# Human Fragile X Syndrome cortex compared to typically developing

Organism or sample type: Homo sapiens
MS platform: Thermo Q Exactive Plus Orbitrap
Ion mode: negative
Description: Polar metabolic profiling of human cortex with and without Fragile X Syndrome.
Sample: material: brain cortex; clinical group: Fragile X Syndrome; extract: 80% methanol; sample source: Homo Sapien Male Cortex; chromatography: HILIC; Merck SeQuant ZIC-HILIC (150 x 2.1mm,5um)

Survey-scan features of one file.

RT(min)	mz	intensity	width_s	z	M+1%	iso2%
4.85	111.014	3.4e4	6	-	-	-
4.85	111.022	2.9e4	9	-	-	-
4.85	173.118	2.8e4	13	-	-	-
4.87	434.088	1.1e5	17	-	-	-
4.87	569.254	7.9e4	23	-	-	-
4.87	140.071	4.8e4	92	-	-	-
4.87	152.034	4.5e4	23	-	-	-
4.87	410.088	4.3e4	14	-	-	-
4.87	708.684	3.2e4	6	-	-	-
4.87	718.028	3.0e4	9	-	-	-
4.87	204.033	3.0e4	20	-	-	-
4.87	421.117	3.6e4	19	1	19	-
4.89	121.028	2.6e5	10	-	-	-
4.89	417.163	8.9e4	20	-	-	-
4.89	416.168	4.5e4	56	-	-	-
4.89	138.019	4.4e4	29	-	-	-
4.89	541.223	3.6e4	22	-	-	-
4.89	136.996	3.4e4	9	-	-	-
4.89	167.020	3.0e4	20	-	-	-
4.89	74.992	2.8e4	12	-	-	-
4.90	413.132	1.6e5	17	1	26	3
4.90	434.142	1.2e5	16	1	16	-
4.90	431.179	7.1e4	20	-	-	-
4.90	588.145	3.7e4	10	1	28	-
4.92	425.121	2.3e5	16	1	20	-
4.92	156.066	1.6e5	34	-	-	-
4.92	327.024	1.5e5	16	1	14	33
4.92	555.239	7.9e4	23	1	32	-
4.92	196.028	7.8e4	20	-	-	-
4.92	135.043	7.0e4	40	-	-	-
4.92	235.076	5.8e4	40	-	-	-
4.92	448.103	5.5e4	17	1	18	-
4.92	213.186	5.5e4	177	-	-	-
4.92	112.016	4.7e4	22	-	-	-
4.92	460.158	4.2e4	16	-	-	-
4.92	163.039	4.1e4	20	-	-	-
4.92	344.183	3.8e4	63	-	-	-
4.92	583.270	3.8e4	20	1	34	-
4.92	199.133	3.7e4	6	-	-	-
4.92	537.247	3.3e4	20	-	-	-
